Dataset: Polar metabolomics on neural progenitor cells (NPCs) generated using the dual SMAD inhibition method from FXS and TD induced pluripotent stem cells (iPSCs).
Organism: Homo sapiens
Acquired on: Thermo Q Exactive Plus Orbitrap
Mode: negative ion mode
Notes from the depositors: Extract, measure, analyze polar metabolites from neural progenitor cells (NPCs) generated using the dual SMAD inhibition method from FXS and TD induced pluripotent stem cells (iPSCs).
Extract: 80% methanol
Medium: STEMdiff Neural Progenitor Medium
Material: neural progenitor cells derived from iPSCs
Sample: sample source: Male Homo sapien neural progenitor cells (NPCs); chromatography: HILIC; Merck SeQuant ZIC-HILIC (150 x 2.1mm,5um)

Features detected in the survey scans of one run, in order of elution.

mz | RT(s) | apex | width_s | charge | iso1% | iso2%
243.075 | 523 | 2.1e5 | 10 | - | - | -
221.067 | 523 | 1.9e5 | 4 | - | - | -
267.072 | 523 | 1.7e5 | 15 | - | - | -
216.052 | 523 | 1.7e5 | 18 | - | - | -
239.069 | 523 | 1.5e5 | 4 | - | - | -
149.054 | 523 | 1.3e5 | 6 | - | - | -
229.073 | 523 | 1.3e5 | 4 | - | - | -
238.073 | 523 | 1.3e5 | 4 | - | - | -
241.120 | 523 | 1.2e5 | 4 | - | - | -
357.107 | 523 | 1.8e5 | 10 | 1 | 10 | -
80.964 | 524 | 5.4e5 | 4 | - | - | -
192.066 | 524 | 1.8e5 | 40 | - | - | -
164.071 | 524 | 1.4e5 | 23 | - | - | -
137.071 | 524 | 1.2e5 | 8 | - | - | -
84.044 | 524 | 1.2e5 | 28 | - | - | -
296.127 | 524 | 1.1e5 | 6 | - | - | -
108.044 | 524 | 1.1e5 | 6 | - | - | -
168.042 | 525 | 9.6e5 | 11 | - | - | -
174.016 | 525 | 6.8e5 | 6 | - | - | -
174.114 | 525 | 6.0e5 | 10 | - | - | -
228.064 | 525 | 4.3e5 | 10 | - | - | -
196.022 | 525 | 2.8e5 | 8 | - | - | -
427.125 | 525 | 2.4e5 | 10 | - | - | -
142.050 | 525 | 2.4e5 | 110 | - | - | -
226.048 | 525 | 1.5e5 | 8 | - | - | -
98.972 | 525 | 1.4e5 | 13 | - | - | -
351.094 | 525 | 1.4e5 | 23 | - | - | -
280.036 | 527 | 6.9e5 | 11 | 1 | 5 | -
174.060 | 527 | 2.8e5 | 6 | - | - | -
212.075 | 527 | 2.1e5 | 25 | - | - | -
548.192 | 528 | 2.5e5 | 11 | 1 | 18 | -
329.061 | 528 | 2.2e5 | 7 | 1 | 11 | -
148.032 | 528 | 1.5e5 | 7 | - | - | -
117.054 | 528 | 1.2e5 | 6 | - | - | -
133.026 | 530 | 1.8e5 | 10 | - | - | -
300.049 | 530 | 3.9e5 | 11 | 1 | 17 | -
343.091 | 530 | 1.7e5 | 10 | 1 | 12 | -
228.089 | 531 | 5.4e5 | 27 | 1 | 12 | -
162.040 | 531 | 4.3e5 | 16 | - | - | -
204.088 | 531 | 3.4e5 | 14 | - | - | -
203.057 | 531 | 3.1e5 | 14 | - | - | -
315.096 | 531 | 2.4e5 | 8 | - | - | -
158.054 | 531 | 1.8e5 | 8 | - | - | -
194.056 | 531 | 1.6e5 | 7 | - | - | -
301.066 | 531 | 1.4e5 | 14 | - | - | -
273.111 | 531 | 1.3e5 | 10 | - | - | -
281.115 | 531 | 1.3e5 | 8 | - | - | -
156.040 | 531 | 1.2e5 | 10 | - | - | -
167.056 | 531 | 1.2e5 | 14 | - | - | -
195.067 | 531 | 1.2e5 | 7 | - | - | -
287.050 | 531 | 4.7e5 | 6 | 1 | 12 | -
520.145 | 531 | 1.4e5 | 10 | 1 | 22 | -
272.054 | 531 | 1.3e5 | 11 | - | - | -
201.078 | 532 | 5.5e5 | 14 | - | - | -
196.062 | 532 | 4.2e5 | 13 | - | - | -
117.020 | 532 | 4.1e5 | 10 | - | - | -
146.054 | 532 | 3.9e5 | 11 | - | - | -
104.024 | 532 | 3.2e5 | 16 | - | - | -
143.035 | 532 | 2.6e5 | 11 | - | - | -
337.078 | 532 | 2.4e5 | 10 | 1 | 10 | -
149.035 | 532 | 2.4e5 | 11 | - | - | -
215.067 | 532 | 2.3e5 | 11 | - | - | -
187.073 | 532 | 2.0e5 | 30 | - | - | -
109.003 | 532 | 2.0e5 | 6 | - | - | -
136.014 | 532 | 1.8e5 | 20 | - | - | -
108.044 | 532 | 1.7e5 | 40 | - | - | -
139.014 | 532 | 1.6e5 | 26 | - | - | -
164.065 | 532 | 1.4e5 | 10 | - | - | -
354.073 | 532 | 1.4e5 | 9 | - | - | -
129.029 | 532 | 1.3e5 | 7 | - | - | -
214.109 | 532 | 1.2e5 | 11 | - | - | -
167.045 | 532 | 1.1e5 | 6 | - | - | -
90.008 | 534 | 1.1e6 | 13 | - | - | -
334.126 | 534 | 8.5e5 | 9 | 1 | 13 | 3
116.024 | 534 | 6.8e5 | 13 | - | - | -
154.011 | 534 | 3.6e5 | 11 | - | - | -
155.035 | 534 | 3.1e5 | 13 | - | - | -
217.073 | 534 | 3.0e5 | 13 | - | - | -
169.051 | 534 | 2.8e5 | 30 | - | - | -
132.025 | 534 | 2.8e5 | 6 | - | - | -
199.073 | 534 | 2.7e5 | 13 | - | - | -
115.029 | 534 | 2.6e5 | 11 | - | - | -
190.061 | 534 | 2.3e5 | 14 | - | - | -
118.003 | 534 | 2.2e5 | 13 | - | - | -
219.088 | 534 | 2.2e5 | 27 | - | - | -
192.077 | 534 | 1.9e5 | 11 | - | - | -
141.066 | 534 | 1.8e5 | 40 | - | - | -
122.024 | 534 | 1.8e5 | 43 | - | - | -
180.040 | 534 | 1.7e5 | 10 | - | - | -
172.070 | 534 | 1.6e5 | 13 | - | - | -
144.019 | 534 | 1.6e5 | 10 | - | - | -
160.070 | 534 | 1.6e5 | 13 | - | - | -
102.018 | 534 | 1.6e5 | 40 | - | - | -
119.035 | 534 | 1.4e5 | 11 | - | - | -
204.052 | 534 | 1.4e5 | 13 | - | - | -
108.032 | 534 | 1.4e5 | 10 | - | - | -
153.066 | 534 | 1.4e5 | 43 | - | - | -
187.098 | 534 | 1.4e5 | 10 | - | - | -
186.041 | 534 | 1.3e5 | 9 | - | - | -
304.044 | 534 | 1.3e5 | 4 | - | - | -
294.111 | 534 | 1.2e5 | 11 | - | - | -
285.111 | 534 | 1.2e5 | 11 | - | - | -
207.052 | 534 | 1.2e5 | 6 | - | - | -
139.061 | 534 | 1.2e5 | 16 | - | - | -
187.081 | 534 | 1.2e5 | 11 | - | - | -
145.061 | 535 | 9.4e5 | 14 | - | - | -
217.083 | 535 | 2.2e5 | 11 | - | - | -
118.950 | 535 | 1.5e5 | 4 | - | - | -
84.027 | 535 | 1.4e5 | 16 | - | - | -
149.082 | 535 | 1.4e5 | 13 | - | - | -
137.054 | 535 | 1.3e5 | 8 | - | - | -
124.014 | 535 | 1.3e5 | 8 | - | - | -
119.043 | 535 | 1.3e5 | 10 | - | - | -
134.054 | 535 | 1.1e5 | 9 | - | - | -
328.059 | 535 | 2.2e5 | 13 | - | - | -
173.008 | 537 | 4.0e5 | 10 | - | - | -
96.976 | 537 | 3.2e5 | 105 | - | - | -
122.032 | 537 | 1.5e5 | 26 | - | - | -
229.012 | 537 | 1.4e5 | 10 | - | - | -
168.077 | 537 | 1.2e5 | 8 | - | - | -
236.077 | 537 | 2.9e5 | 10 | - | - | -
308.099 | 538 | 7.0e5 | 8 | 1 | 10 | -
233.078 | 538 | 2.4e5 | 10 | - | - | -
248.984 | 538 | 1.7e5 | 7 | - | - | -
247.094 | 538 | 1.4e5 | 11 | - | - | -
363.984 | 538 | 1.2e5 | 7 | - | - | -
117.054 | 538 | 1.1e5 | 6 | - | - | -
304.061 | 538 | 1.7e5 | 9 | - | - | -
259.022 | 539 | 6.1e5 | 9 | - | - | -
468.130 | 539 | 3.5e5 | 7 | 1 | 19 | -
393.095 | 541 | 2.2e5 | 10 | - | - | -
170.996 | 541 | 1.8e5 | 14 | - | - | -
191.997 | 541 | 1.6e5 | 7 | - | - | -
346.056 | 541 | 1.1e5 | 13 | - | - | -
429.058 | 541 | 1.0e6 | 9 | 1 | 12 | 2
260.023 | 541 | 1.6e5 | 8 | 1 | 19 | -
323.029 | 542 | 6.7e5 | 10 | 1 | 10 | -
428.027 | 542 | 3.3e5 | 10 | 1 | 9 | -
120.980 | 542 | 2.1e5 | 10 | - | - | -
94.037 | 542 | 2.0e5 | 105 | - | - | -
288.006 | 542 | 1.9e5 | 10 | - | - | -
604.131 | 542 | 1.9e5 | 7 | 1 | 17 | -
415.077 | 542 | 1.5e5 | 11 | - | - | -
356.976 | 542 | 1.5e5 | 9 | - | - | -
146.027 | 542 | 1.2e5 | 9 | - | - | -
487.100 | 543 | 3.8e5 | 10 | 1 | 18 | -
328.981 | 543 | 1.5e5 | 10 | - | - | -
517.113 | 543 | 1.2e5 | 11 | - | - | -
421.065 | 544 | 6.5e5 | 7 | 1 | 10 | -
232.010 | 544 | 6.0e5 | 10 | - | - | -
192.017 | 544 | 4.6e5 | 9 | - | - | -
211.073 | 544 | 3.5e5 | 30 | - | - | -
113.023 | 544 | 3.1e5 | 18 | - | - | -
157.013 | 544 | 2.8e5 | 11 | - | - | -
103.039 | 544 | 2.3e5 | 21 | - | - | -
443.047 | 544 | 1.8e5 | 7 | - | - | -
187.081 | 544 | 1.5e5 | 24 | - | - | -
278.999 | 544 | 1.4e5 | 9 | - | - | -
164.057 | 544 | 1.3e5 | 6 | - | - | -
231.998 | 544 | 1.3e5 | 10 | - | - | -
684.052 | 544 | 1.4e5 | 10 | 1 | 23 | -
361.996 | 544 | 1.4e5 | 7 | - | - | -
632.100 | 544 | 1.2e5 | 7 | - | - | -
73.028 | 545 | 3.9e5 | 27 | - | - | -
148.032 | 545 | 3.0e5 | 19 | - | - | -
118.021 | 545 | 2.2e5 | 9 | - | - | -
493.027 | 545 | 1.6e5 | 9 | - | - | -
839.093 | 545 | 1.5e5 | 9 | - | - | -
251.004 | 545 | 1.1e5 | 11 | - | - | -
345.023 | 547 | 5.0e5 | 7 | 1 | 11 | -
380.026 | 547 | 3.8e5 | 7 | - | - | -
94.992 | 547 | 1.4e5 | 36 | - | - | -
606.034 | 547 | 2.5e5 | 9 | - | - | -
628.058 | 548 | 6.7e5 | 12 | - | - | -
248.957 | 548 | 2.3e5 | 7 | - | - | -
303.536 | 548 | 1.4e5 | 9 | - | - | -
317.028 | 548 | 1.3e5 | 9 | - | - | -
280.104 | 548 | 6.4e5 | 10 | 1 | 8 | -
273.038 | 548 | 4.5e5 | 10 | 1 | 7 | -
380.945 | 548 | 2.7e5 | 7 | - | - | -
496.205 | 548 | 1.3e5 | 13 | 1 | 28 | -
402.009 | 548 | 1.2e5 | 10 | - | - | -
258.038 | 549 | 5.4e5 | 10 | 1 | 6 | -
357.000 | 549 | 3.1e5 | 6 | - | - | -
228.957 | 549 | 2.7e5 | 9 | - | - | -
344.039 | 549 | 2.7e5 | 10 | - | - | -
220.084 | 549 | 2.5e5 | 7 | - | - | -
416.966 | 549 | 2.0e5 | 5 | - | - | -
460.086 | 549 | 1.8e5 | 7 | - | - | -
207.014 | 549 | 1.5e5 | 13 | - | - | -
450.102 | 550 | 3.4e5 | 8 | 1 | 14 | -
629.061 | 550 | 1.3e5 | 13 | 1 | 27 | -
97.039 | 551 | 1.1e6 | 17 | - | - | -
161.046 | 551 | 1.0e6 | 14 | - | - | -
138.066 | 551 | 9.8e5 | 16 | - | - | -
160.051 | 551 | 9.4e5 | 16 | - | - | -
94.003 | 551 | 8.7e5 | 6 | - | - | -
137.035 | 551 | 8.6e5 | 30 | - | - | -
166.061 | 551 | 7.6e5 | 16 | - | - | -
146.071 | 551 | 7.5e5 | 30 | - | - | -
164.046 | 551 | 7.1e5 | 16 | - | - | -
96.008 | 551 | 6.7e5 | 51 | - | - | -
140.045 | 551 | 6.1e5 | 16 | - | - | -
108.055 | 551 | 6.1e5 | 30 | - | - | -
158.046 | 551 | 5.9e5 | 16 | - | - | -
115.014 | 551 | 5.2e5 | 14 | - | - | -
205.072 | 551 | 4.8e5 | 28 | - | - | -
193.072 | 551 | 4.7e5 | 13 | - | - | -
135.066 | 551 | 4.6e5 | 28 | - | - | -
191.093 | 551 | 4.4e5 | 14 | - | - | -
110.023 | 551 | 4.3e5 | 16 | - | - | -
104.024 | 551 | 4.2e5 | 7 | - | - | -
243.100 | 551 | 4.2e5 | 26 | - | - | -
151.061 | 551 | 4.1e5 | 14 | - | - | -
200.094 | 551 | 4.1e5 | 30 | - | - | -
98.035 | 551 | 4.1e5 | 16 | - | - | -
200.057 | 551 | 4.1e5 | 16 | - | - | -
151.050 | 551 | 3.9e5 | 44 | - | - | -
203.093 | 551 | 3.9e5 | 30 | - | - | -
135.019 | 551 | 3.9e5 | 14 | - | - | -
164.082 | 551 | 3.8e5 | 44 | - | - | -
119.060 | 551 | 3.6e5 | 37 | - | - | -
76.003 | 551 | 3.6e5 | 13 | - | - | -
137.046 | 551 | 3.6e5 | 14 | - | - | -
174.946 | 551 | 3.4e5 | 11 | - | - | -
185.046 | 551 | 3.3e5 | 14 | - | - | -
218.068 | 551 | 3.3e5 | 28 | - | - | -
123.030 | 551 | 3.2e5 | 6 | - | - | -
162.030 | 551 | 3.2e5 | 16 | - | - | -
232.084 | 551 | 3.1e5 | 7 | - | - | -
180.077 | 551 | 3.1e5 | 16 | - | - | -
97.003 | 551 | 3.1e5 | 16 | - | - | -
176.082 | 551 | 2.9e5 | 43 | - | - | -
100.003 | 551 | 2.7e5 | 17 | - | - | -
155.045 | 551 | 2.7e5 | 14 | - | - | -
84.019 | 551 | 2.6e5 | 13 | - | - | -
94.040 | 551 | 2.6e5 | 34 | - | - | -
117.045 | 551 | 2.6e5 | 28 | - | - | -
168.040 | 551 | 2.5e5 | 6 | - | - | -
230.068 | 551 | 2.5e5 | 5 | - | - | -
189.041 | 551 | 2.4e5 | 30 | - | - | -
170.046 | 551 | 2.4e5 | 14 | - | - | -
218.104 | 551 | 2.4e5 | 27 | - | - | -
153.030 | 551 | 2.4e5 | 48 | - | - | -
93.044 | 551 | 2.2e5 | 16 | - | - | -
79.029 | 551 | 2.1e5 | 14 | - | - | -
76.987 | 551 | 2.1e5 | 7 | - | - | -
141.029 | 551 | 2.0e5 | 29 | - | - | -
190.972 | 551 | 2.0e5 | 10 | - | - | -
119.035 | 551 | 2.0e5 | 10 | - | - | -
181.072 | 551 | 2.0e5 | 9 | - | - | -
178.073 | 551 | 2.0e5 | 10 | - | - | -
215.093 | 551 | 2.0e5 | 43 | - | - | -
206.068 | 551 | 1.9e5 | 14 | - | - | -
207.088 | 551 | 1.9e5 | 28 | - | - | -
139.061 | 551 | 1.9e5 | 6 | - | - | -
129.029 | 551 | 1.8e5 | 16 | - | - | -
167.045 | 551 | 1.8e5 | 13 | - | - | -
167.056 | 551 | 1.7e5 | 13 | - | - | -
149.082 | 551 | 1.7e5 | 10 | - | - | -
72.992 | 551 | 1.7e5 | 16 | - | - | -
126.018 | 551 | 1.7e5 | 40 | - | - | -
246.100 | 551 | 1.7e5 | 12 | - | - | -
189.089 | 551 | 1.6e5 | 7 | - | - | -
125.071 | 551 | 1.6e5 | 35 | - | - | -
123.066 | 551 | 1.6e5 | 16 | - | - | -
164.065 | 551 | 1.6e5 | 23 | - | - | -
186.041 | 551 | 1.6e5 | 6 | - | - | -
216.052 | 551 | 1.6e5 | 13 | - | - | -
158.054 | 551 | 1.6e5 | 19 | - | - | -
215.057 | 551 | 1.5e5 | 14 | - | - | -
101.034 | 551 | 1.5e5 | 17 | - | - | -
195.067 | 551 | 1.5e5 | 7 | - | - | -
106.036 | 551 | 1.5e5 | 11 | - | - | -
156.041 | 551 | 1.5e5 | 13 | - | - | -
197.057 | 551 | 1.5e5 | 10 | - | - | -
137.071 | 551 | 1.4e5 | 23 | - | - | -
229.073 | 551 | 1.3e5 | 4 | - | - | -
168.077 | 551 | 1.3e5 | 24 | - | - | -
209.067 | 551 | 1.3e5 | 11 | - | - | -
214.109 | 551 | 1.3e5 | 6 | - | - | -
188.046 | 551 | 1.3e5 | 9 | - | - | -
221.104 | 551 | 1.2e5 | 4 | - | - | -
256.084 | 551 | 1.2e5 | 9 | - | - | -
131.043 | 551 | 1.1e5 | 6 | - | - | -
476.075 | 551 | 6.1e5 | 11 | 1 | 17 | -
402.923 | 551 | 1.4e5 | 11 | 1 | 16 | -
209.030 | 552 | 7.6e5 | 19 | - | - | -
324.946 | 552 | 6.0e5 | 11 | - | - | -
203.067 | 554 | 3.0e5 | 14 | - | - | -
83.012 | 554 | 1.4e5 | 19 | - | - | -
372.971 | 554 | 1.9e5 | 10 | 1 | 13 | -
390.982 | 554 | 1.8e5 | 11 | - | - | -
172.957 | 555 | 5.4e5 | 11 | - | - | -
111.007 | 555 | 5.2e5 | 16 | - | - | -
99.007 | 555 | 3.6e5 | 23 | - | - | -
90.970 | 555 | 2.7e5 | 36 | - | - | -
198.954 | 555 | 1.2e5 | 13 | - | - | -
233.078 | 557 | 4.4e5 | 11 | 1 | 4 | -
171.040 | 557 | 3.2e5 | 13 | - | - | -
74.992 | 557 | 2.8e5 | 41 | - | - | -
118.050 | 557 | 1.7e5 | 28 | - | - | -
344.976 | 557 | 1.6e5 | 7 | - | - | -
166.995 | 557 | 1.6e5 | 9 | - | - | -
154.946 | 557 | 1.2e5 | 6 | - | - | -
334.078 | 558 | 2.2e5 | 9 | 1 | 20 | -
201.986 | 558 | 1.5e5 | 6 | - | - | -
179.991 | 558 | 1.3e5 | 7 | - | - | -
347.040 | 558 | 1.9e5 | 10 | 1 | 12 | -
323.078 | 558 | 1.9e5 | 7 | - | - | -
173.046 | 559 | 9.0e5 | 13 | - | - | -
191.057 | 559 | 5.9e5 | 13 | - | - | -
183.067 | 559 | 4.7e5 | 10 | - | - | -
229.083 | 559 | 4.6e5 | 10 | 1 | 22 | -
156.056 | 559 | 4.0e5 | 13 | - | - | -
217.989 | 559 | 3.9e5 | 7 | - | - | -
199.062 | 559 | 3.7e5 | 13 | - | - | -
142.040 | 559 | 3.7e5 | 10 | - | - | -
226.073 | 559 | 3.4e5 | 3 | - | - | -
172.051 | 559 | 3.4e5 | 10 | - | - | -
239.105 | 559 | 3.3e5 | 3 | - | - | -
149.035 | 559 | 3.1e5 | 9 | - | - | -
212.057 | 559 | 2.6e5 | 9 | - | - | -
257.116 | 559 | 2.6e5 | 4 | - | - | -
223.073 | 559 | 2.5e5 | 3 | - | - | -
161.993 | 559 | 2.4e5 | 7 | - | - | -
144.019 | 559 | 2.4e5 | 9 | - | - | -
308.016 | 559 | 2.3e5 | 6 | - | - | -
201.089 | 559 | 2.2e5 | 38 | - | - | -
108.032 | 559 | 2.2e5 | 13 | - | - | -
220.084 | 559 | 2.1e5 | 9 | - | - | -
260.089 | 559 | 2.0e5 | 13 | - | - | -
172.070 | 559 | 2.0e5 | 11 | - | - | -
206.068 | 559 | 1.9e5 | 9 | - | - | -
275.125 | 559 | 1.9e5 | 9 | 1 | 10 | -
197.057 | 559 | 1.8e5 | 7 | - | - | -
231.089 | 559 | 1.7e5 | 4 | - | - | -
187.098 | 559 | 1.6e5 | 31 | - | - | -
234.099 | 559 | 1.6e5 | 3 | - | - | -
221.104 | 559 | 1.5e5 | 3 | - | - | -
242.068 | 559 | 1.5e5 | 4 | - | - | -
238.085 | 559 | 1.4e5 | 9 | - | - | -
245.079 | 559 | 1.1e5 | 4 | - | - | -
303.013 | 560 | 8.7e5 | 5 | - | - | -
444.033 | 560 | 3.2e5 | 4 | - | - | -
340.998 | 560 | 2.9e5 | 4 | - | - | -
295.967 | 560 | 2.0e5 | 6 | - | - | -
466.015 | 560 | 1.6e5 | 6 | - | - | -
167.996 | 561 | 8.3e5 | 7 | - | - | -
84.027 | 561 | 1.6e5 | 11 | - | - | -
422.972 | 561 | 1.4e5 | 4 | - | - | -
259.971 | 561 | 6.3e5 | 5 | - | - | -
400.990 | 561 | 3.9e5 | 5 | - | - | -
467.092 | 561 | 2.3e5 | 7 | 1 | 14 | -
420.965 | 561 | 1.2e5 | 6 | - | - | -
297.956 | 562 | 4.1e5 | 4 | - | - | -
219.978 | 562 | 3.6e5 | 10 | - | - | -
193.035 | 562 | 2.1e5 | 14 | - | - | -
252.924 | 562 | 1.8e5 | 4 | - | - | -
129.038 | 562 | 1.4e5 | 11 | - | - | -
164.071 | 562 | 1.3e5 | 29 | - | - | -
284.948 | 562 | 1.3e5 | 5 | - | - | -
276.084 | 562 | 1.3e5 | 4 | - | - | -
261.029 | 563 | 6.6e5 | 7 | 1 | 5 | -
357.948 | 563 | 5.2e5 | 5 | - | - | -
377.922 | 563 | 2.7e5 | 5 | - | - | -
314.881 | 563 | 1.8e5 | 4 | - | - | -
530.173 | 563 | 1.6e5 | 10 | 1 | 23 | -
455.926 | 563 | 1.5e5 | 6 | - | - | -
96.959 | 564 | 4.5e5 | 4 | - | - | -
165.077 | 564 | 4.0e5 | 14 | - | - | -
158.035 | 564 | 3.8e5 | 11 | - | - | -
147.055 | 564 | 2.6e5 | 10 | - | - | -
170.046 | 564 | 2.6e5 | 11 | - | - | -
182.046 | 564 | 2.5e5 | 9 | - | - | -
115.029 | 564 | 2.4e5 | 13 | - | - | -
188.093 | 564 | 2.4e5 | 29 | - | - | -
92.032 | 564 | 2.0e5 | 14 | - | - | -
404.054 | 564 | 2.0e5 | 10 | - | - | -
455.912 | 564 | 1.6e5 | 7 | - | - | -
164.057 | 564 | 1.5e5 | 11 | - | - | -
194.056 | 564 | 1.3e5 | 9 | - | - | -
283.095 | 564 | 1.3e5 | 4 | - | - | -
151.070 | 564 | 1.3e5 | 6 | - | - | -
192.088 | 564 | 1.3e5 | 11 | - | - | -
204.052 | 564 | 1.2e5 | 7 | - | - | -
154.086 | 564 | 1.2e5 | 11 | - | - | -
250.085 | 564 | 1.2e5 | 4 | - | - | -
222.078 | 564 | 1.2e5 | 11 | - | - | -
235.083 | 564 | 1.1e5 | 4 | - | - | -
326.989 | 564 | 4.8e5 | 7 | 1 | 5 | -
325.184 | 564 | 3.4e5 | 50 | - | - | -
335.966 | 564 | 1.9e5 | 7 | - | - | -
489.994 | 564 | 1.5e5 | 10 | - | - | -
574.962 | 564 | 1.4e5 | 4 | - | - | -
500.931 | 564 | 1.3e5 | 9 | - | - | -
94.003 | 565 | 6.5e5 | 11 | - | - | -
76.003 | 565 | 4.8e5 | 6 | - | - | -
104.024 | 565 | 2.9e5 | 11 | - | - | -
423.162 | 565 | 2.1e5 | 29 | - | - | -
